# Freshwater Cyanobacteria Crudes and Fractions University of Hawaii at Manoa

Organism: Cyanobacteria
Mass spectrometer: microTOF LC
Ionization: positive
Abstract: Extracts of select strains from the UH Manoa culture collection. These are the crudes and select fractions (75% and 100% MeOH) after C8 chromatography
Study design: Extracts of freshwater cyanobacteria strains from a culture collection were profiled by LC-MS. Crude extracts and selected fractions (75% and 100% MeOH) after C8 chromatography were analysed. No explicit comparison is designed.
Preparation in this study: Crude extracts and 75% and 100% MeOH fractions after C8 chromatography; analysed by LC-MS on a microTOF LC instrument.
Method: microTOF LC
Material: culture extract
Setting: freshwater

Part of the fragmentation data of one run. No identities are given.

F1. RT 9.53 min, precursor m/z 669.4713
strong (>30%): 669.4785
medium (5-30%): 666.4921 667.4961 665.5212 412.2477 666.6906 536.8716 311.2968
weak (<5%): 532.2437 666.9653 549.3057 566.2879 248.1624 469.3304

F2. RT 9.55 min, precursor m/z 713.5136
strong (>30%): 710.5115 711.6604 711.9617 688.5828 301.2123 688.1815 709.5396 613.4809 710.9709 711.4865 441.2130
medium (5-30%): 566.3486 643.4851 657.5755

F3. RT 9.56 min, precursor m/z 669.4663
strong (>30%): 669.4711
medium (5-30%): 667.4977 665.4865 666.4855 666.6334 666.9513 667.9307
weak (<5%): 581.3440 510.6139 423.3449 496.3005 633.3320 337.2231 631.6326

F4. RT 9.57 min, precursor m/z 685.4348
strong (>30%): 685.4359
medium (5-30%): 683.5521 683.5992 682.4769 650.5651 682.1882 682.6673 150.1296 431.3571 239.0981 545.3684 597.5634 608.3955 529.3210

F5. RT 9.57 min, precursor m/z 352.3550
strong (>30%): 352.3560 350.2203
medium (5-30%): 261.1418 295.1799 350.2871 222.0831 306.1335 297.0667 227.1851 349.2574 333.2314 266.0267

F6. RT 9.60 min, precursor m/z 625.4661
strong (>30%): 625.4691 622.0333 623.0223 540.0065 623.5881
medium (5-30%): 621.8976 311.2856 622.9285 622.6402 279.2569 623.9500 335.1659 557.4182 311.8145

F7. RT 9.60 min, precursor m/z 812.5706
strong (>30%): 809.5757 150.1277 810.5724
medium (5-30%): 810.9273 797.8377 307.2387 796.6138 305.1750 584.9153 696.8038 775.7198 497.7318 800.1442 810.0381

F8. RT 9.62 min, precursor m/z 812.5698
strong (>30%): 809.5617 150.1310 701.8274 760.1744 809.0412 809.3488 768.9700 694.6180 793.0015 590.4012 743.5130 432.2446 577.6610 810.7689

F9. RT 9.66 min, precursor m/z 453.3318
strong (>30%): 316.1634 315.1554 188.0439 413.2668 450.3527 450.3066 343.1489 347.9005 329.1247 275.1283 282.0763 369.2522 451.3640 307.1381

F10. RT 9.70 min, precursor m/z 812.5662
strong (>30%): 150.1262 810.6535 550.6661 809.5408 749.4986 808.6050 707.5810 791.5122
medium (5-30%): 695.4415 480.3088 395.1457 768.6342 405.2198 808.9362

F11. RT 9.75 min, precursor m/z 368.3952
strong (>30%): 298.1114 233.1328 324.3232 214.1654 231.0641 341.9050 365.2209 366.2084 287.9091 342.1223 312.3152 315.3817 259.1324 273.1440

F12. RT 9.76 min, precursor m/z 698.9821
strong (>30%): 695.4684 696.4732 698.9868 695.9637
medium (5-30%): 696.6572 697.4400 562.3506 695.7185 150.1244 612.3643 545.8449 418.1929 687.9808 682.6740

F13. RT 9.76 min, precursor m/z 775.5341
strong (>30%): 775.5317
medium (5-30%): 772.5998 773.5773 771.6312 723.6446 495.2931 544.4607 640.0878 330.2475 752.1110 773.0200 608.0182 773.2184 307.1716

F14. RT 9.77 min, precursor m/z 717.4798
strong (>30%): 717.4711 715.5687 714.5247
medium (5-30%): 584.8691 713.5902 713.8757 498.2867 576.4103 576.8732 659.5549 301.2566 303.1849 387.3282 695.4583

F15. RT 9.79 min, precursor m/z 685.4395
strong (>30%): 685.4442 683.6153 682.5166
medium (5-30%): 373.2195 543.8956 603.4213 624.4119 683.5215 361.1875 535.2776 455.2321 613.0901 620.5088 645.3887

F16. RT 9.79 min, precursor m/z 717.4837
strong (>30%): 717.4841 715.5799 648.5333
medium (5-30%): 713.6292 714.5304 647.5504 653.8537 369.2522 420.3727 660.9636 509.3326 633.5727 649.5463 671.1638

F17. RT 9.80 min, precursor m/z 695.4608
strong (>30%): 695.4670 693.5950
medium (5-30%): 629.4474 236.1599 563.3848 342.0162 562.8647 625.5062 649.4811 691.9703 692.5145 560.4173 304.9634 589.4258

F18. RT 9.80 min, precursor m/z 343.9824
strong (>30%): 239.1573 243.1070 246.1380 341.2801 196.1009 296.1116 342.2756 230.0284 295.2128 299.2021 313.1667 213.2335 341.1326

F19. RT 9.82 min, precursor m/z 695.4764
strong (>30%): 695.4710 693.5258 554.3672
medium (5-30%): 559.5122 311.2969 692.7274 424.0272 687.1784 693.7375 562.8779 649.4275 692.8643 240.9153 243.2064

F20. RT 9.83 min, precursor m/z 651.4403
strong (>30%): 651.4364
medium (5-30%): 649.4311 647.4576 585.5167 605.6156 211.0608 185.9778 645.1296 362.9342 592.3235 602.7012 518.3640 173.0820 456.2255

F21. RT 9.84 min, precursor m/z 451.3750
strong (>30%): 451.3785 448.3075
medium (5-30%): 413.2632 448.3975 151.9708 301.9097 431.4018 232.9868 449.3213 345.2067 349.1740 261.1212 411.1959 305.1750

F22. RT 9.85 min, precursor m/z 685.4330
strong (>30%): 685.4347 682.6464
medium (5-30%): 682.4537 683.5747 342.8538 652.0781 655.5614 226.1006 645.3887 299.1469 412.3213 682.9268 237.0719 583.5440

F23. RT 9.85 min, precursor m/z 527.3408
strong (>30%): 527.3432
medium (5-30%): 456.2571 415.2206
weak (<5%): 457.2594 455.2526 267.0952 416.2242 458.2556 344.1285 441.2373 469.2662 343.1198 345.1357 488.2410

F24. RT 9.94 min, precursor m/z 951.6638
strong (>30%): 951.6664
medium (5-30%): 872.2965 673.4116 607.4996 800.5229 928.3525 929.2850 947.7150 948.6695 807.2645 557.7795 891.6252 949.2944 445.2094

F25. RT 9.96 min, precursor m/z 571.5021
strong (>30%): 571.5040 568.5795
medium (5-30%): 569.5958 569.3497 286.1487 239.2361 344.8448 423.1350 283.2660 277.1410 473.4181 492.5827 240.9252 363.9307

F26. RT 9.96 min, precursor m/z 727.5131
strong (>30%): 727.5096 685.4266
medium (5-30%): 686.4371 724.5121 725.6284 724.7448 539.3263 513.3833 433.0800 469.3905 358.2857 426.3275 453.0449 455.3179

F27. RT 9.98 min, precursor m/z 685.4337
strong (>30%): 683.4820 682.6661 683.5862 661.9309 264.1689 533.7742 470.4960 664.4919 150.1256 235.1715 252.9959 488.4178 681.0260 675.7461

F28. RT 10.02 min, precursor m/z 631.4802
strong (>30%): 631.4815
medium (5-30%): 150.1374 628.4305 319.2166 627.0270 629.5184 564.2872 149.1159 627.5318 455.3409 587.4310 629.9160 598.8693 609.4022

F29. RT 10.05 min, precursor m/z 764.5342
strong (>30%): 761.0446 761.5754 762.5598 760.5228 680.5935 709.9569 760.6905 609.0403 760.8600 377.2450 497.7603 742.5612
medium (5-30%): 353.2837 470.2195

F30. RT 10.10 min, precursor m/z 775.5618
strong (>30%): 775.5615
medium (5-30%): 773.6037 772.4731 499.3865 772.6104 729.4006 774.0100 306.2673 674.5535 731.1405 773.3688 639.5557 667.5189 647.3821

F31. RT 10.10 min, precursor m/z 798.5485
strong (>30%): 796.6034 795.6040 794.8547 757.9614 793.8275 796.3098 796.0707 592.3855 208.1628 777.4815 415.7976 756.7860 445.3304
medium (5-30%): 755.6641

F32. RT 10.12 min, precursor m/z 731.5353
strong (>30%): 731.5388
medium (5-30%): 729.6187 728.5825 727.6131 728.1719 728.2328 402.4911 598.4052 326.1247 653.6092 715.7096 728.0068 321.1742 338.2189

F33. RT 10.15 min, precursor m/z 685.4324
strong (>30%): 685.4308
medium (5-30%): 305.9773 683.6043 682.6447 682.7795 343.1843 305.2084 533.4355 511.3199 422.2700 295.1252 438.8032 654.4243 681.6088

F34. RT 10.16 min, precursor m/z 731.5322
strong (>30%): 728.6080 729.6210 680.7100 729.9659 576.3748 728.9657 420.2943 568.0185 477.8949 727.6063
medium (5-30%): 271.1669 729.2025 429.1621 584.3450

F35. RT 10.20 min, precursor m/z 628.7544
strong (>30%): 625.6285 626.5140 627.1068 236.9835 385.2233 520.3979 190.1389 373.2318 626.8833 311.2969 592.5096 341.1090 368.3463 497.8598

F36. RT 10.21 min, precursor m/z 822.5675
strong (>30%): 822.5701 820.5800
medium (5-30%): 820.0335 742.1443 570.1019 818.6689 819.5582 349.1620 807.3370 687.4792 809.2399 568.8848 751.5141 785.1940

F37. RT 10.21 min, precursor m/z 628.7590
strong (>30%): 628.7601 626.6561 625.3042 626.4913 606.4630
medium (5-30%): 311.2856 369.9017 624.6190 627.2026 337.1411 483.3592 610.5963 277.1834 273.1440

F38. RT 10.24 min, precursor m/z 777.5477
strong (>30%): 777.5513 775.5273 776.0159 495.3000
medium (5-30%): 747.9733 497.2951 528.3389 575.8851 498.3204 638.0895 328.9859 591.9046 663.7855 763.2444

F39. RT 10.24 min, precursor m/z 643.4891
strong (>30%): 643.4869
medium (5-30%): 640.4181 641.5855 641.6238 640.6719 459.5128 626.5801 318.2069 430.3382 575.4636 640.8944 235.1422 525.4416 424.1190

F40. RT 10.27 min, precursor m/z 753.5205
strong (>30%): 751.5614 709.3829 711.4020 753.5206 750.7343 710.3738
medium (5-30%): 464.5004 749.2640 302.1645 750.5483 702.0469 751.2551 509.2751 687.4792

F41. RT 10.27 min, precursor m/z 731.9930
strong (>30%): 729.6127 687.4457 641.5240 730.4334 677.0724 179.1561 527.1526 714.6185 729.2467 673.0146 710.8404 350.2349 665.4453 728.6273

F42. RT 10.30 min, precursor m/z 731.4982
strong (>30%): 728.6274 727.6536 731.5031 687.4453 218.9497 729.5621 290.1850 373.2318 625.4796 285.1897 499.3117 552.1480 343.2079 385.2233

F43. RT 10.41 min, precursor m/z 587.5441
strong (>30%): 587.5382 584.6136
medium (5-30%): 585.6209 585.4574 583.8674 479.3731 275.1600 403.2844 532.3318 240.9252 305.1750 527.4385 531.4497 529.3503

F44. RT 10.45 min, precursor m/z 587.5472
strong (>30%): 587.5443 584.5958
medium (5-30%): 585.6059 305.1750 321.2503 569.5388 306.1780 319.9263 343.2315 569.2498 570.4672 455.6810 517.2035 329.1478

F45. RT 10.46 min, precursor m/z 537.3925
strong (>30%): 537.3959
medium (5-30%): 534.4937 370.2205 499.3876 206.1808 254.2446 469.2800 496.3816 508.1823
weak (<5%): 343.9878 517.0150 370.8341 468.2310 343.2197

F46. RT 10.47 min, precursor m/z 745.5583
strong (>30%): 745.5551
medium (5-30%): 743.6055 728.2475 731.6577 451.2827 742.6707 243.1139 342.2048 660.2426 569.1432 647.1713 662.4229 710.3475 742.4099

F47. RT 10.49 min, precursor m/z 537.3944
strong (>30%): 537.3940
weak (<5%): 495.3686 534.4337 508.5703 535.4667 485.2530 297.9903 447.2966 265.1436 412.1918 260.1229 522.5231 321.1018 327.0693

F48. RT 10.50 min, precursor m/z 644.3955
strong (>30%): 537.3904 538.4006
medium (5-30%): 641.5894 642.3741 590.8504 510.3545 539.4040 641.3981 622.6608 606.6042 640.6583 641.9114 642.6235 506.4306

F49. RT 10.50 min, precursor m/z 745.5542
strong (>30%): 745.5603
medium (5-30%): 743.6578 742.6960 742.9233 729.1595 537.3885 641.5300 681.9744 422.2569 589.7972 609.3864 740.7035 525.0179 743.5457

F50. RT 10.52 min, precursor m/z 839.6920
strong (>30%): 839.6904
medium (5-30%): 837.6864 836.7705 837.4754 740.5474 825.3864 628.4324 569.3806 561.6251 836.3746 625.3360 811.1813 820.1569 180.1216

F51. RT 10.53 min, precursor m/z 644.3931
strong (>30%): 537.3881 539.4045 641.5862 538.3920 479.9315
medium (5-30%): 642.5894 641.8953 642.4092 583.4053 325.9290 640.6943 237.1503 287.1415 509.4333

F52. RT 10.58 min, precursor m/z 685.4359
strong (>30%): 685.4348
weak (<5%): 683.4051

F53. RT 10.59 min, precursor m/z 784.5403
strong (>30%): 415.3557 781.6496 782.6584 754.0701 495.2741 327.9807 302.2864 764.8742 782.8671 591.5479 771.0749 745.5867 682.3074 307.1939

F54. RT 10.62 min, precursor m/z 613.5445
strong (>30%): 613.5416 610.6345
medium (5-30%): 376.2427 310.3191 332.8940 151.1311 306.3119 331.1052 611.8911 596.6131 512.8922 398.9563 611.5950 468.1345

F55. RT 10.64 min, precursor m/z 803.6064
strong (>30%): 803.5967
medium (5-30%): 801.2623 799.6645 742.6938 800.6812 755.1909 764.1692 801.5864 564.3628 136.1161 587.5236 463.1685 675.8123 760.4492

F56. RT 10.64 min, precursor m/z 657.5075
strong (>30%): 657.5024
medium (5-30%): 653.6775 304.9745 461.3594 150.1296 655.9200 467.8448 584.2216 655.6053 654.2203 399.1982 571.4724 417.3068 613.4531

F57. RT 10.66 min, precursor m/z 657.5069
strong (>30%): 657.5085
medium (5-30%): 654.6756 655.5926 442.2765 444.3220 397.1757 655.4245 503.2794 255.9551 653.6743 343.9641 655.9090 301.1348 354.8430

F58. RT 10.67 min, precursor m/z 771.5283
strong (>30%): 769.6851 768.6719 771.5175 767.7029 767.0795 582.3895 572.3719 636.3514 687.4457 719.0046 323.2758 758.5054 519.3948 665.5438

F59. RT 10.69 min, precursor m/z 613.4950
strong (>30%): 254.1430 610.6252 405.0657 611.5950 611.8752 486.3911 307.2274 164.9195 419.1580 352.1582 451.1472 250.1748 566.5950 283.2659

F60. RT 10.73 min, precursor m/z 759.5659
strong (>30%): 759.5716 756.4615 757.6522
medium (5-30%): 711.5033 724.3477 435.2316 652.5229 314.1828 757.0177 717.4671 302.1312 659.0309 297.2315 665.3958
